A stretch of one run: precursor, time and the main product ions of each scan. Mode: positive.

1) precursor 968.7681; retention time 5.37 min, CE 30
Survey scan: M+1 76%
m/e	107.086	109.101	121.101	123.117	135.117	169.026	239.238	261.221	313.273	573.488	574.492	575.504	576.506
Height	3	5	5	2	3	4	2	2	2	100	22	10	2

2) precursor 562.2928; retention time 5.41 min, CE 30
m/e	433.195	434.247	435.253	447.215	448.261	461.232	462.238	473.230	489.266	506.227	507.274	517.259	520.288	534.261	535.292	548.275	562.293
Height	12	11	52	32	4	20	5	3	7	3	18	19	3	16	100	4	3

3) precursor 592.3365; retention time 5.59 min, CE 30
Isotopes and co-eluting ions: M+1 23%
m/e	65.921	313.275	434.245	435.254	436.256	447.216	448.222	459.217	460.224	461.233	462.240	492.252	505.221	507.278	508.279	517.260	519.241	520.247	533.255	534.263	535.271	536.274	537.280	563.338	564.235	564.342	565.281	592.341
Height	6	2	1	3	2	4	1	5	5	6	2	2	4	5	3	2	1	1	46	2	31	27	3	4	1	4	2	100

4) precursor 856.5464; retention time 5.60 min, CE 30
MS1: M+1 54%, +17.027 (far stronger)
m/e	109.102	119.086	135.117	258.089	283.020	462.238	535.271	593.274	661.553	838.497	839.498
Height	18	17	15	27	47	13	100	28	14	24	17

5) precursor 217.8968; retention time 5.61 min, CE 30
m/e	199.866	210.805
Height	96	100

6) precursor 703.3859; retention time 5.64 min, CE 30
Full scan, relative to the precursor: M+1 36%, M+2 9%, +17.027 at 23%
m/e	95.086	459.218	460.222	461.232	473.234	487.244	491.244	492.251	505.218	519.237	520.247	532.248	533.255	534.259	560.238	561.246	561.489	573.486	575.265	575.503	577.243	592.268	593.275	594.278	643.365	644.365	671.358	703.386
Height	1	6	4	2	1	1	1	1	1	2	1	2	23	5	1	1	1	1	1	1	1	24	21	3	6	2	1	100

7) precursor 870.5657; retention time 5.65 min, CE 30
m/e	459.218	460.225	519.239	533.253	592.269	593.274
Height	6	2	2	74	39	100

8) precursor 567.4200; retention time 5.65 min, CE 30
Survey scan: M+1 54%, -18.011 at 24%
m/e	69.070	81.070	93.070	95.086	105.070	107.086	109.101	119.086	121.101	123.117	131.086	133.101	135.117	143.086	145.101	147.117	157.101	159.117	171.117	173.133	175.148	183.117	185.133	187.148	197.133	205.159	209.132	567.416
Height	32	59	43	63	38	54	54	75	70	56	23	59	35	22	67	41	48	33	33	28	23	24	23	22	27	32	24	100

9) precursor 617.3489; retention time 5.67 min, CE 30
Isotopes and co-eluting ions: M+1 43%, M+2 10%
m/e	433.194	434.255	435.254	447.216	461.233	462.238	507.277	517.261	534.263	535.270	536.274	588.311	589.355	590.357	617.349
Height	1	1	3	2	2	1	2	1	3	11	2	1	5	1	100

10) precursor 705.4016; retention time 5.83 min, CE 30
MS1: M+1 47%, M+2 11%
m/e	81.070	83.086	95.085	109.101	117.091	165.091	169.025	460.226	461.232	533.255	534.259	549.488	575.503	576.507	577.516	592.268	593.276	594.279	645.380	646.384	673.376	705.401
Height	2	1	2	1	1	1	1	2	2	32	7	2	11	8	1	2	53	13	10	3	2	100

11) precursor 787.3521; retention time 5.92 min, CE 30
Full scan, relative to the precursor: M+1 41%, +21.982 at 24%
m/e	89.059	102.128	119.010	127.000	165.091	166.083	184.074	198.975	267.011	284.983	285.022	286.024	303.032	323.193	463.316	481.329	482.333	507.305	509.223	525.319	526.323	566.343	701.357	705.444	729.445	730.444	743.356	787.347
Height	1	1	1	2	1	1	2	6	1	1	14	1	2	1	1	8	2	1	1	24	4	1	2	1	3	1	1	100

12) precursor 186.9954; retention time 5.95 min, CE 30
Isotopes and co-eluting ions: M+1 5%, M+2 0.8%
m/e	104.992
Height	100

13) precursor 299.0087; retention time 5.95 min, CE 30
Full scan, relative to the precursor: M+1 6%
m/e	60.044	104.993	134.019	135.003	167.008	280.264
Height	2	4	3	100	7	2

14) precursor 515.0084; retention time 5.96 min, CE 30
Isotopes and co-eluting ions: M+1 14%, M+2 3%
m/e	104.992	186.995	187.999	268.999	270.002	351.003
Height	69	91	2	100	4	2

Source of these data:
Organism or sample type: Medicago sativa (alfalfa silage)
MS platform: Thermo Orbitrap Exploris 120
Material: alfalfa silage
Treatment: no inoculation (water spray control)
Method: positive mode
This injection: sample source: CK Silage; chromatography: Reversed phase; Phenomenex Kinetex HILIC (50 x 2.1 mm, 2.6 μm); factor: No inoculation
Title: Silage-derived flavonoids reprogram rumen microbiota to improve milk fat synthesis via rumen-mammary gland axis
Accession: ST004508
